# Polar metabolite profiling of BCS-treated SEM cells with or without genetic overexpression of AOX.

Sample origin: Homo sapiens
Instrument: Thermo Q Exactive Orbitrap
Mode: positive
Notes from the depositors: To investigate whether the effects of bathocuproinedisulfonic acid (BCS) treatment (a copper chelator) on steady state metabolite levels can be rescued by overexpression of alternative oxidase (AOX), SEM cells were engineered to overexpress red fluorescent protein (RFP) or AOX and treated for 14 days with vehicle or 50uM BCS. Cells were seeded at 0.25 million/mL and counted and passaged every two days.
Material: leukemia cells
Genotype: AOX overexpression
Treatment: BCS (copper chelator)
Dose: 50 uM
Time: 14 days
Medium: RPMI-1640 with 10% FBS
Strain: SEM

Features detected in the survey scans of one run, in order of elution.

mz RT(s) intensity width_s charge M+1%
195.076 221 1.5e5 28 - -
242.283 221 1.4e5 34 1 21
150.054 221 1.1e5 12 - -
445.722 221 1.0e5 16 - -
235.007 221 9.3e4 10 - -
182.065 221 8.7e4 12 - -
95.060 221 7.1e4 13 - -
164.055 221 7.0e4 13 - -
294.115 221 6.5e4 138 - -
293.195 221 4.8e4 22 - -
133.085 221 4.6e4 50 - -
172.169 221 4.1e4 18 - -
304.247 221 3.8e4 9 - -
213.098 222 3.1e5 63 - -
168.065 222 2.1e5 16 - -
359.107 222 1.4e5 18 - -
377.143 222 6.6e4 18 - -
481.940 222 6.0e4 53 - -
281.138 222 4.4e4 18 - -
211.096 222 4.4e4 88 - -
193.001 222 4.2e4 15 - -
165.065 222 4.0e4 16 - -
136.075 222 3.7e4 34 - -
195.137 222 3.5e4 15 - -
214.090 224 1.9e5 91 - -
229.081 224 5.0e4 28 - -
250.999 224 4.8e4 85 - -
186.148 224 4.6e4 19 - -
115.075 224 4.0e4 22 - -
270.060 225 2.6e5 40 1 18
487.003 225 2.2e5 48 1 32
445.915 225 6.6e4 25 - -
457.301 225 5.6e4 104 - -
207.158 225 5.1e4 37 - -
235.153 225 4.3e4 19 - -
326.252 225 4.2e4 88 - -
363.170 225 4.0e4 16 - -
118.122 227 9.1e4 32 - -
446.035 227 7.5e4 16 - -
171.076 227 7.1e4 46 - -
384.293 227 4.9e4 10 - -
758.211 227 4.7e4 43 - -
226.074 228 1.2e5 18 - -
272.112 228 9.1e4 21 - -
648.457 228 6.5e4 92 - -
280.161 228 4.8e4 19 - -
227.102 228 3.6e4 26 - -
143.081 230 2.9e5 15 - -
411.942 230 2.0e5 75 - -
334.075 230 5.8e4 13 - -
201.159 230 5.0e4 6 - -
177.054 230 4.4e4 10 - -
229.063 230 4.0e4 12 - -
232.117 230 3.8e4 25 - -
157.071 231 1.2e5 15 - -
450.971 231 6.6e4 46 - -
482.402 231 6.6e4 59 - -
332.148 231 6.3e4 37 - -
506.254 231 5.9e4 40 - -
217.081 231 4.3e4 12 - -
276.070 231 3.7e4 12 - -
509.921 233 5.3e4 16 - -
199.026 234 5.8e5 19 1 8
283.078 234 5.5e4 100 - -
230.247 234 4.9e4 7 - -
159.112 234 3.8e4 25 - -
331.146 236 1.2e5 23 - -
181.016 236 1.0e5 15 - -
394.350 236 4.6e4 63 - -
285.205 236 3.9e4 37 - -
139.111 236 3.8e4 31 - -
175.082 237 3.5e5 15 - -
445.934 237 2.4e5 69 - -
474.007 237 2.1e5 60 - -
115.050 237 9.7e4 15 - -
154.049 237 5.9e4 31 - -
119.085 237 4.6e4 22 - -
90.546 237 4.1e4 44 - -
156.138 237 3.9e4 19 - -
462.143 237 3.6e4 19 - -
230.065 239 2.4e5 16 - -
209.101 239 1.1e5 53 - -
446.232 239 1.0e5 23 - -
430.946 239 6.3e4 41 - -
538.163 239 4.0e4 15 - -
215.102 239 4.0e4 7 - -
459.973 239 3.9e4 23 - -
277.200 239 3.8e4 18 - -
103.050 240 8.0e4 12 - -
140.107 240 6.6e4 16 - -
235.168 240 4.3e4 25 - -
198.112 240 3.8e4 21 - -
172.060 241 5.9e5 19 1 9
446.017 241 2.0e5 37 - -
150.112 241 1.5e5 16 - -
289.054 241 1.2e5 15 - -
155.045 241 9.4e4 25 - -
212.055 241 6.7e4 13 - -
400.253 241 5.4e4 84 - -
537.166 241 4.9e4 28 - -
177.112 241 3.5e4 9 - -
136.021 243 1.6e5 139 - -
272.185 243 6.0e4 50 - -
252.049 243 4.0e4 13 - -
120.067 243 3.7e4 38 - -
197.128 244 5.3e4 26 - -
191.067 246 6.2e4 25 - -
228.122 246 5.3e4 38 - -
493.979 246 4.0e4 7 - -
446.008 247 5.2e5 76 - -
428.949 247 2.2e5 62 - -
111.493 247 1.4e5 78 - -
492.983 247 7.6e4 116 - -
396.977 247 6.2e4 16 - -
279.092 247 5.7e4 67 - -
294.226 247 4.9e4 19 - -
475.010 247 4.7e4 38 - -
137.096 247 4.5e4 43 - -
251.200 247 4.5e4 21 - -
155.070 247 4.1e4 31 - -
215.066 249 1.8e5 45 - -
445.924 249 1.1e5 44 - -
396.958 249 1.0e5 41 - -
287.221 249 3.9e4 10 - -
398.974 250 1.5e5 63 - -
157.097 250 1.3e5 29 - -
403.302 250 7.9e4 47 - -
181.089 250 7.7e4 23 - -
258.073 250 6.1e4 66 - -
283.189 250 6.0e4 134 - -
161.066 250 5.7e4 16 - -
98.984 250 5.3e4 34 - -
282.115 250 5.2e4 48 - -
79.021 250 5.1e4 114 - -
830.897 250 5.1e4 48 - -
248.169 250 4.1e4 43 - -
180.101 250 3.9e4 18 - -
356.278 250 3.7e4 40 - -
74.060 252 2.2e5 28 - -
446.225 252 1.2e5 38 - -
843.937 252 1.1e5 54 - -
339.342 252 9.8e4 79 - -
445.719 252 8.6e4 28 - -
112.039 252 7.5e4 15 - -
569.170 252 7.3e4 103 - -
151.086 252 6.3e4 59 - -
293.195 252 5.3e4 125 - -
218.081 252 4.9e4 22 - -
185.164 252 4.8e4 44 - -
343.294 252 4.1e4 32 - -
90.107 252 4.1e4 32 - -
459.991 252 4.1e4 22 - -
144.065 252 3.8e4 12 - -
461.203 252 3.6e4 9 - -
134.117 252 3.5e4 10 - -
502.002 253 6.7e4 18 - -
174.112 253 4.4e4 28 - -
611.178 253 4.4e4 19 - -
277.199 253 4.1e4 35 - -
115.075 253 3.7e4 16 - -
230.247 253 3.5e4 13 - -
414.027 255 2.1e5 22 - -
139.050 255 4.7e4 22 - -
196.125 255 4.6e4 76 - -
871.935 255 4.5e4 21 - -
195.137 255 4.3e4 23 - -
432.276 255 3.9e4 34 - -
109.101 255 3.6e4 12 - -
107.385 255 3.5e4 19 - -
449.966 256 4.2e5 75 1 20
338.340 256 3.8e5 105 - -
841.939 256 3.7e5 54 1 43
130.049 256 3.1e5 18 - -
158.190 256 2.0e5 26 - -
412.934 256 1.8e5 62 1 25
445.729 256 1.2e5 28 - -
259.080 256 1.1e5 44 - -
114.055 256 8.9e4 18 - -
814.966 256 5.9e4 21 - -
150.000 256 5.8e4 31 - -
281.138 256 4.8e4 45 - -
581.006 256 4.1e4 10 - -
259.114 256 4.0e4 9 - -
429.949 256 3.9e4 19 - -
173.164 256 3.8e4 19 - -
814.680 256 3.6e4 10 - -
335.104 258 1.3e5 26 - -
174.076 258 5.1e4 26 - -
844.938 258 4.7e4 19 - -
162.075 258 3.7e4 15 - -
445.174 258 3.5e4 21 - -
174.148 258 3.5e4 9 - -
155.081 259 1.9e5 28 - -
337.002 259 6.9e4 6 - -
283.174 259 5.7e4 92 - -
280.161 259 5.0e4 100 - -
159.112 259 3.8e4 7 - -
265.062 259 3.5e4 19 - -
352.988 259 3.5e4 9 - -
335.005 261 1.5e5 12 - -
355.004 261 1.3e5 12 - -
290.122 261 5.5e4 35 - -
136.055 262 5.7e4 13 - -
400.240 262 5.3e4 15 - -
291.252 262 4.5e4 29 - -
285.070 262 3.7e4 35 - -
139.111 262 3.6e4 29 - -
171.101 262 3.6e4 7 - -
254.107 262 3.6e4 13 - -
137.058 263 3.6e5 15 - -
143.081 263 3.4e5 21 - -
869.935 263 1.2e5 69 1 56
610.177 263 9.6e4 15 - -
447.345 263 8.8e4 78 - -
276.070 263 4.7e4 12 - -
235.168 263 4.0e4 64 - -
388.251 263 3.9e4 56 - -
205.190 263 3.7e4 34 - -
219.174 263 3.6e4 21 - -
141.113 265 6.7e4 7 - -
152.128 265 4.4e4 53 - -
304.247 265 4.2e4 15 - -
238.089 265 3.9e4 10 - -
344.225 266 7.6e4 13 - -
228.231 266 6.1e4 13 - -
119.035 266 5.9e4 18 - -
222.122 266 4.9e4 69 - -
350.984 266 4.9e4 7 - -
156.101 266 3.7e4 21 - -
722.502 266 3.7e4 10 - -
114.066 268 5.4e5 6 - -
136.067 268 1.4e5 13 - -
267.195 268 5.3e4 26 - -
611.178 268 5.1e4 10 - -
175.144 268 4.5e4 25 - -
140.107 269 1.3e5 9 - -
415.035 269 7.8e4 23 - -
246.113 269 6.6e4 44 - -
446.035 269 5.2e4 6 - -
156.138 269 3.5e4 13 - -
413.958 271 9.6e4 9 - -
369.000 271 8.3e4 64 - -
141.113 271 8.2e4 13 - -
262.200 271 4.3e4 6 - -
142.122 271 3.7e4 26 - -
109.101 271 3.6e4 19 - -
195.138 271 3.5e4 10 - -
210.133 272 1.8e5 20 - -
184.096 272 8.0e4 16 - -
215.102 272 5.4e4 41 - -
297.133 272 5.2e4 35 - -
413.786 274 1.0e5 25 - -
247.114 274 9.6e4 19 - -
90.108 274 7.5e4 23 - -
354.011 274 4.0e4 31 - -
871.934 274 3.6e4 28 - -
83.060 275 2.2e5 29 - -
199.983 275 1.6e5 72 - -
313.174 275 4.9e4 22 - -
184.112 275 4.8e4 6 - -
537.165 275 4.1e4 42 - -
116.143 275 3.5e4 10 - -
173.091 277 1.2e5 12 - -
576.001 277 7.0e4 19 - -
382.014 277 4.0e4 9 - -
289.046 277 3.6e4 12 - -
413.941 278 6.5e4 18 - -
240.142 278 5.5e4 23 - -
178.072 278 5.1e4 15 - -
137.096 278 4.9e4 16 - -
133.086 278 4.0e4 10 - -
110.060 278 4.0e4 16 - -
177.054 278 3.9e4 22 - -
281.098 280 2.8e5 19 - -
165.113 280 3.6e4 44 - -
115.063 280 3.6e4 10 - -
218.138 281 1.5e5 23 - -
146.117 281 4.3e4 28 - -
159.112 281 4.1e4 31 - -
353.021 282 6.1e4 28 - -
354.334 282 4.4e4 66 - -
304.247 282 4.1e4 19 - -
102.091 282 3.8e4 15 - -
152.070 282 3.8e4 29 - -
515.409 282 3.7e4 7 - -
172.141 282 3.7e4 48 - -
252.049 282 3.7e4 22 - -
221.137 282 3.6e4 9 - -
414.229 284 1.4e5 29 - -
171.076 285 3.7e4 25 - -
330.116 285 3.5e4 15 - -
202.107 287 1.6e5 79 - -
193.083 287 1.5e5 15 - -
413.774 287 1.4e5 19 - -
90.108 287 9.7e4 13 - -
180.065 287 5.6e4 26 - -
138.091 287 5.5e4 48 - -
438.376 287 5.4e4 151 - -
363.169 287 5.4e4 34 - -
406.012 287 4.6e4 23 - -
380.982 287 4.3e4 12 - -
311.184 287 3.6e4 12 - -
127.050 287 3.5e4 19 - -
158.117 288 1.9e5 19 - -
155.070 288 4.0e4 21 - -
184.111 288 3.7e4 28 - -
108.044 290 4.5e4 18 - -
185.117 290 3.7e4 37 - -
125.071 291 2.5e5 18 - -
414.232 291 1.6e5 4 - -
179.063 291 3.9e4 38 - -
168.065 291 3.6e4 19 - -
83.060 293 2.1e5 7 - -
159.076 293 9.5e4 19 - -
355.004 293 5.6e4 18 - -
274.273 293 3.4e4 13 - -
245.094 294 8.1e4 38 - -
177.054 294 4.3e4 23 - -
293.174 296 3.8e4 18 - -
297.167 296 3.8e4 21 - -
276.194 296 3.8e4 26 - -
142.122 296 3.6e4 32 - -
191.027 296 3.5e4 28 - -
241.154 297 1.5e5 28 - -
368.262 297 4.3e4 10 - -
91.054 299 5.9e4 40 - -
362.971 299 4.8e4 25 - -
116.143 299 3.8e4 18 - -
90.547 300 5.4e4 82 - -
294.115 300 4.8e4 19 - -
791.959 300 4.6e4 22 - -
149.063 302 7.9e4 34 - -
90.217 302 3.6e4 31 - -
139.123 302 3.5e4 9 - -
169.122 302 3.5e4 19 - -
871.932 303 4.2e4 18 - -
413.788 304 1.3e5 44 - -
199.116 304 1.0e5 20 - -
175.116 304 9.9e4 13 - -
562.054 304 9.0e4 19 - -
245.193 304 4.7e4 32 - -
168.065 304 4.3e4 9 - -
71.085 304 3.9e4 19 - -
167.093 304 3.5e4 13 - -
124.085 306 1.3e5 18 - -
178.117 306 1.1e5 18 - -
131.049 306 9.7e4 16 - -
217.139 306 9.3e4 20 - -
103.054 306 7.8e4 16 - -
403.002 306 6.5e4 50 - -
418.998 306 4.4e4 25 - -
111.081 307 4.3e5 25 - -
231.097 307 1.9e5 44 - -
544.032 307 1.6e5 41 1 35
118.065 307 1.3e5 23 - -
228.122 307 4.5e4 51 - -
338.017 307 4.3e4 22 - -
151.060 307 4.2e4 16 - -
98.984 307 4.1e4 54 - -
93.069 307 3.7e4 16 - -
185.091 309 5.3e5 23 1 12
158.089 309 2.3e5 18 - -
202.071 309 2.2e5 18 - -
129.110 309 1.1e5 9 - -
174.106 309 8.3e4 15 - -
381.990 309 7.4e4 81 - -
98.077 309 7.3e4 15 - -
302.988 309 6.4e4 54 - -
760.951 309 5.7e4 42 - -
174.112 309 4.2e4 29 - -
90.217 309 4.1e4 42 - -
221.121 310 4.3e5 79 - -
413.780 310 2.4e5 56 - -
140.079 310 2.4e5 18 - -
572.081 310 2.3e5 20 - -
418.007 310 2.3e5 62 - -
103.500 310 2.0e5 63 - -
201.086 310 1.5e5 40 - -
129.099 310 9.7e4 15 - -
114.072 310 8.9e4 19 - -
144.174 310 6.6e4 16 - -
152.107 310 6.5e4 20 - -
176.050 310 6.2e4 18 - -
371.100 310 6.1e4 38 - -
186.075 310 6.1e4 18 - -
398.008 310 4.9e4 92 - -
214.070 310 4.9e4 50 - -
216.086 310 4.7e4 15 - -
253.154 310 3.7e4 29 - -
131.162 312 2.0e5 10 - -
169.084 312 1.3e5 13 - -
611.178 312 4.9e4 26 - -
107.070 312 3.8e4 13 - -
111.091 312 3.5e4 16 - -
207.158 312 3.5e4 42 - -
140.106 313 2.4e5 4 - -
810.048 313 7.2e4 26 - -
397.979 313 5.2e4 23 - -
157.060 313 5.0e4 47 - -
155.056 313 4.9e4 20 - -
